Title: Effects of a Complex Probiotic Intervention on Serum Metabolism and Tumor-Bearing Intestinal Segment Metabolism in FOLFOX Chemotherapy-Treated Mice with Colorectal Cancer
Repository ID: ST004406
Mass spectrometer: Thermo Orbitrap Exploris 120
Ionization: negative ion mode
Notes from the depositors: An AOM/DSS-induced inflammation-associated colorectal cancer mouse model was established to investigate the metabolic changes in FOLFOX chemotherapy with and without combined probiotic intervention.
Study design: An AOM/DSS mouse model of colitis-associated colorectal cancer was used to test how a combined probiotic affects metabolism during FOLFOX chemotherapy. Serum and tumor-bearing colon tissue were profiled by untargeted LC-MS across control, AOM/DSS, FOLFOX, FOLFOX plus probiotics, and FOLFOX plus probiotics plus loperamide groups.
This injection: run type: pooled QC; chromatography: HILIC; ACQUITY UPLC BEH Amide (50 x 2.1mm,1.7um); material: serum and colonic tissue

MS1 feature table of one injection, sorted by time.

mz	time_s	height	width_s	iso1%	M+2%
227.052	59	2.2e5	9	-	-
583.223	59	1.4e5	5	-	-
467.936	59	1.3e5	11	-	-
233.154	59	1.2e5	23	-	-
329.010	59	9.9e4	5	-	-
425.089	59	8.8e4	5	-	-
202.071	60	9.2e5	5	-	-
149.027	60	2.7e5	14	-	-
235.972	60	2.5e5	12	-	-
290.087	60	1.9e5	5	-	-
130.022	60	1.7e5	22	-	-
265.065	60	1.6e5	5	-	-
341.109	60	1.3e5	5	-	-
179.996	60	1.1e5	17	-	-
188.034	60	1.1e5	15	-	-
376.183	60	1.1e5	7	-	-
112.040	60	9.1e4	4	-	-
867.547	60	9.0e4	10	-	-
893.609	60	8.3e4	6	-	-
305.247	60	8.1e4	8	-	-
136.991	60	7.8e4	8	-	-
363.216	60	5.2e5	17	-	-
382.113	60	4.3e5	14	-	-
445.205	60	2.9e5	7	-	-
238.047	60	1.4e5	4	-	-
514.322	60	1.2e5	7	-	-
198.112	60	1.1e5	16	-	-
143.034	60	9.0e4	12	-	-
514.282	60	8.5e4	10	-	-
257.238	60	7.8e4	8	-	-
762.581	60	7.3e4	8	-	-
383.290	60	7.0e4	6	-	-
207.086	60	6.9e4	3	-	-
861.545	60	6.5e4	3	-	-
267.107	61	6.9e5	9	16	-
125.024	61	3.3e5	11	-	-
194.045	61	1.8e5	19	-	-
147.066	61	1.6e5	14	-	-
448.180	61	1.6e5	6	-	-
593.271	61	1.3e5	16	-	-
262.092	61	1.1e5	5	-	-
114.935	61	1.1e5	6	-	-
397.123	61	9.0e4	6	-	-
179.037	61	8.2e4	8	-	-
368.214	61	7.9e4	11	-	-
117.061	61	7.4e4	8	-	-
148.040	61	6.9e4	12	-	-
295.102	62	6.9e5	12	-	-
286.068	62	2.3e5	9	-	-
708.442	62	2.2e5	11	45	-
308.116	62	1.2e5	8	-	-
289.042	62	1.2e5	6	-	-
380.086	62	1.1e5	3	-	-
302.042	62	8.9e4	8	-	-
174.992	62	8.0e4	7	-	-
319.120	62	6.4e4	4	-	-
151.060	62	5.7e4	3	-	-
201.024	62	2.9e5	15	-	-
205.159	62	2.9e5	26	-	-
162.939	62	2.3e5	10	-	-
143.991	62	1.4e5	9	-	-
480.307	62	8.8e4	10	-	-
541.259	62	8.6e4	6	-	-
199.021	62	8.1e4	3	-	-
231.076	62	7.5e4	5	-	-
314.240	62	6.4e4	6	-	-
236.991	62	6.0e4	4	-	-
242.069	63	3.7e5	5	-	-
310.113	63	1.7e5	8	-	-
191.082	63	1.5e5	4	-	-
226.047	63	1.2e5	10	-	-
270.064	63	1.1e5	4	-	-
297.242	63	9.9e4	11	-	-
205.034	63	9.7e4	11	-	-
271.081	63	8.1e4	3	-	-
234.974	63	7.6e4	5	-	-
341.268	63	6.8e4	7	-	-
873.697	63	6.7e4	5	-	-
426.211	63	6.5e4	9	-	-
441.248	63	5.9e4	3	-	-
265.074	63	5.5e4	4	-	-
217.002	64	1.6e6	17	8	-
159.029	64	5.0e5	13	-	-
168.033	64	5.0e5	6	-	-
137.035	64	3.3e5	5	-	-
199.058	64	2.8e5	8	-	-
177.022	64	1.9e5	13	-	-
158.988	64	1.1e5	9	-	-
380.173	64	1.1e5	13	-	-
242.021	64	1.0e5	6	-	-
232.923	64	9.7e4	6	-	-
259.042	64	9.4e4	5	-	-
241.038	64	8.0e4	8	-	-
849.591	64	7.7e4	9	-	-
365.266	64	6.8e4	5	-	-
287.185	64	6.2e4	5	-	-
497.248	64	6.2e4	7	-	-
146.965	64	1.3e6	10	-	-
156.990	64	1.2e6	12	-	-
253.070	64	1.8e5	5	-	-
